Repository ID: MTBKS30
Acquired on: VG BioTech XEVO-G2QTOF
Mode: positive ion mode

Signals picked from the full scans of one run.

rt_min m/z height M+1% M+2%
4.60 606.3 6.1e1 - -
4.97 122.0 5.0e1 - -
4.97 183.1 2.4e1 - -
5.01 211.1 3.6e1 - -
5.40 263.1 2.6e1 - -
5.42 169.1 6.2e1 - -
5.57 125.1 2.6e1 - -
5.79 415.2 6.0e1 - -
5.82 488.3 4.7e1 - -
5.85 469.3 1.9e2 - -
5.85 433.2 7.4e1 - -
5.88 169.1 9.3e1 - -
5.88 451.3 7.2e1 - -
